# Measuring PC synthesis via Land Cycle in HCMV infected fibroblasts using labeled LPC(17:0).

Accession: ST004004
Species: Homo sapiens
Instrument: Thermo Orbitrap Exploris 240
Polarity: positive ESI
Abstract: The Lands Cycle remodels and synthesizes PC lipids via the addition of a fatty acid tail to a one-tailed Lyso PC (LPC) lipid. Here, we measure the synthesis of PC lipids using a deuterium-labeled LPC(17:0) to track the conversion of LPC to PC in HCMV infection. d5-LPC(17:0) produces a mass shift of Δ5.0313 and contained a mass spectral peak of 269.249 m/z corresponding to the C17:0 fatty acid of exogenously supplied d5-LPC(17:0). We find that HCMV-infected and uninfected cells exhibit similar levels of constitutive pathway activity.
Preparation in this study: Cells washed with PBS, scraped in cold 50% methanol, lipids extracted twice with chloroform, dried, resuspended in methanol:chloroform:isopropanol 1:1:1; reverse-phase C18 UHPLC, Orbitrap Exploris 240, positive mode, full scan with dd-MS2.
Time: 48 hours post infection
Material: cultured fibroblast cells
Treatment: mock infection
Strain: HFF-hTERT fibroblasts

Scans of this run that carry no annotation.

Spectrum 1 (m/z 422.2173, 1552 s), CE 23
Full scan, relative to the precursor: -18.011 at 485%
mz <- c(64.0302, 83.9821, 118.9264, 199.9403)
abundance <- c(940, 934, 940, 1000)

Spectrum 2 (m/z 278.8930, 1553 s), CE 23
mz <- c(112.1176, 147.0472, 211.2180, 216.9469)
abundance <- c(1000, 926, 880, 876)

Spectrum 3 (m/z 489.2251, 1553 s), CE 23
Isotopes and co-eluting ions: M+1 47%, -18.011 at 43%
mz <- c(66.9797, 312.7360, 418.9974, 489.2252)
abundance <- c(78, 77, 79, 1000)

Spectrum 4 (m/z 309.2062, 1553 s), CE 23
mz <- c(125.1074, 195.8493, 206.7628, 283.8126, 286.8259)
abundance <- c(720, 755, 1000, 793, 792)

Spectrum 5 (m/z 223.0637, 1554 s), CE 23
mz <- c(70.0394, 102.1205, 138.0254, 174.1861, 223.0638)
abundance <- c(133, 148, 144, 141, 1000)

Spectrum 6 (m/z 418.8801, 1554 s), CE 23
mz <- c(63.9713, 139.0612, 154.0937, 259.0818, 284.6934, 300.7071)
abundance <- c(852, 856, 1000, 832, 937, 871)

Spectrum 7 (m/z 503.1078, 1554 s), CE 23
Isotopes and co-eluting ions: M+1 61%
mz <- c(58.0023, 149.0448, 157.1105, 167.0555, 281.0506, 299.0619, 359.0297, 415.0373)
abundance <- c(223, 445, 180, 293, 203, 1000, 301, 811)

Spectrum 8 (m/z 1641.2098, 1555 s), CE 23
mz <- c(156.5056, 198.3170, 217.5207, 222.2333, 251.0681, 292.3558, 439.4467, 458.9965, 1108.5663, 1160.4183)
abundance <- c(767, 911, 1000, 845, 791, 954, 924, 860, 973, 981)

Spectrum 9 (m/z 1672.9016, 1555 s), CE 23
mz <- c(202.0899, 222.6772, 232.0480, 266.6342, 280.9980, 288.0288, 354.9597, 374.9098, 390.1418, 480.0314, 551.5225, 584.3859, 1112.0621, 1133.6307)
abundance <- c(1000, 712, 973, 730, 717, 708, 715, 775, 701, 742, 792, 817, 783, 779)

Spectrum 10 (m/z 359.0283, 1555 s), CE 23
mz <- c(54.8506, 65.4910, 71.7300, 88.1729, 88.9924, 92.6286, 104.7085, 105.9072, 242.0471, 309.5036)
abundance <- c(848, 1000, 766, 757, 828, 727, 762, 859, 776, 897)

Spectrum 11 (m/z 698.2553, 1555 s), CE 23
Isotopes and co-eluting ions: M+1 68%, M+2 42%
mz <- c(95.9333, 120.8884, 175.8988, 239.0957, 267.9755, 295.1033, 369.1227, 404.4160, 461.7538, 545.6602)
abundance <- c(286, 296, 317, 786, 343, 1000, 550, 298, 292, 311)

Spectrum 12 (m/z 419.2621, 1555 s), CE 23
mz <- c(50.9977, 52.9047, 69.0502, 301.3625, 309.2185)
abundance <- c(834, 843, 838, 907, 1000)
